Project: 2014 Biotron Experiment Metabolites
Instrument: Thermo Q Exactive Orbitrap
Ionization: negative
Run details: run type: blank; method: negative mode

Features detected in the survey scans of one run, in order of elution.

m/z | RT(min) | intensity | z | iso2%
485.0185 | 11.75 | 1.0e5 | - | -
96.9597 | 11.75 | 1.5e5 | - | -
253.1443 | 11.77 | 5.4e4 | 1 | -
486.0189 | 11.77 | 2.3e4 | - | -
397.2195 | 11.77 | 8.7e4 | - | -
140.9861 | 11.77 | 7.3e4 | - | -
113.0167 | 11.78 | 3.5e4 | - | -
465.2075 | 11.78 | 3.2e4 | 1 | -
118.0296 | 11.78 | 2.1e4 | - | -
255.1600 | 11.78 | 1.6e4 | - | -
398.2237 | 11.79 | 2.2e4 | - | -
285.2069 | 11.80 | 4.9e4 | 1 | -
264.9916 | 11.80 | 1.8e4 | - | -
126.0196 | 11.80 | 1.6e4 | - | -
144.9234 | 11.81 | 9.8e4 | - | -
112.9543 | 11.81 | 3.0e4 | - | -
118.9268 | 11.81 | 4.0e4 | - | -
264.9343 | 11.81 | 1.7e4 | - | -
140.9861 | 11.82 | 7.8e4 | - | -
113.0172 | 11.82 | 3.4e4 | - | -
91.0262 | 11.82 | 3.1e4 | - | -
193.9070 | 11.83 | 1.7e4 | - | -
96.9597 | 11.84 | 1.4e5 | - | -
205.0869 | 11.84 | 4.0e4 | - | -
90.9801 | 11.84 | 3.0e4 | - | -
331.2481 | 11.85 | 4.3e4 | - | -
114.0194 | 11.85 | 2.2e4 | - | -
130.9836 | 11.85 | 1.6e4 | - | -
141.0306 | 11.86 | 1.7e4 | - | -
140.9861 | 11.87 | 8.5e4 | - | -
246.8860 | 11.87 | 1.6e4 | - | -
293.1790 | 11.88 | 1.7e4 | - | -
311.1864 | 11.88 | 5.2e4 | 1 | -
193.0868 | 11.88 | 3.9e4 | - | -
91.0263 | 11.89 | 2.9e4 | - | -
113.0175 | 11.89 | 3.4e4 | - | -
331.0424 | 11.92 | 6.4e4 | 1 | -
325.2020 | 11.92 | 2.1e4 | - | -
117.9285 | 11.93 | 1.4e5 | - | -
89.0240 | 11.93 | 1.3e5 | - | -
313.1653 | 11.93 | 2.8e4 | - | -
219.0073 | 11.93 | 1.6e4 | - | -
91.0264 | 11.93 | 2.8e4 | - | -
187.1339 | 11.95 | 6.1e4 | - | -
90.9937 | 11.95 | 5.0e4 | - | -
112.9544 | 11.95 | 2.9e4 | - | -
90.9808 | 11.95 | 2.3e4 | - | -
87.0082 | 11.95 | 1.5e5 | - | -
104.9536 | 11.95 | 1.5e5 | - | -
287.2224 | 11.95 | 3.3e4 | - | -
96.9597 | 11.96 | 1.5e5 | - | -
112.9724 | 11.96 | 6.1e4 | - | -
113.0177 | 11.96 | 3.2e4 | - | -
118.9326 | 11.96 | 1.7e4 | - | -
255.1216 | 11.96 | 1.7e4 | - | -
280.9829 | 11.96 | 1.6e4 | - | -
595.2881 | 11.96 | 1.9e4 | - | -
396.8911 | 11.96 | 1.8e4 | - | -
112.9543 | 11.97 | 3.2e4 | - | -
90.9805 | 11.97 | 2.6e4 | - | -
357.2639 | 11.98 | 1.8e4 | - | -
113.0175 | 11.99 | 3.2e4 | - | -
207.1387 | 12.00 | 1.7e4 | - | -
89.0240 | 12.00 | 1.2e5 | - | -
285.2069 | 12.00 | 5.8e4 | 1 | -
142.9960 | 12.00 | 4.2e4 | - | -
223.0458 | 12.00 | 1.6e4 | - | -
93.0075 | 12.01 | 9.8e4 | - | -
118.9267 | 12.01 | 4.4e4 | - | -
90.9806 | 12.02 | 2.6e4 | - | -
87.0082 | 12.02 | 1.5e5 | - | -
140.9861 | 12.02 | 7.9e4 | - | -
305.0817 | 12.02 | 3.0e4 | - | -
307.1544 | 12.03 | 2.3e4 | - | -
112.9822 | 12.03 | 9.0e4 | - | -
99.9254 | 12.03 | 1.8e4 | - | -
112.9604 | 12.04 | 1.7e4 | - | -
114.9897 | 12.04 | 1.1e5 | - | -
241.1444 | 12.05 | 1.9e4 | - | -
96.9597 | 12.06 | 1.5e5 | - | -
296.9974 | 12.06 | 3.4e4 | - | -
129.9364 | 12.07 | 3.7e4 | - | -
113.0178 | 12.07 | 3.3e4 | - | -
231.1600 | 12.07 | 1.9e4 | - | -
431.3375 | 12.07 | 1.7e4 | - | -
285.1167 | 12.08 | 4.8e4 | - | -
94.9247 | 12.08 | 1.6e4 | - | -
193.9069 | 12.08 | 1.6e4 | - | -
350.2463 | 12.09 | 1.7e4 | - | -
360.2752 | 12.09 | 1.8e5 | 1 | -
87.0082 | 12.09 | 1.6e5 | 1 | -
588.8965 | 12.10 | 3.7e4 | - | -
112.9538 | 12.10 | 3.2e4 | - | -
139.0035 | 12.11 | 1.8e4 | - | -
201.1493 | 12.11 | 3.0e4 | - | -
183.1023 | 12.11 | 1.6e4 | - | -
89.0240 | 12.12 | 1.2e5 | - | -
90.9802 | 12.12 | 2.7e4 | - | -
123.0087 | 12.12 | 2.0e4 | - | -
287.2224 | 12.13 | 1.9e4 | - | -
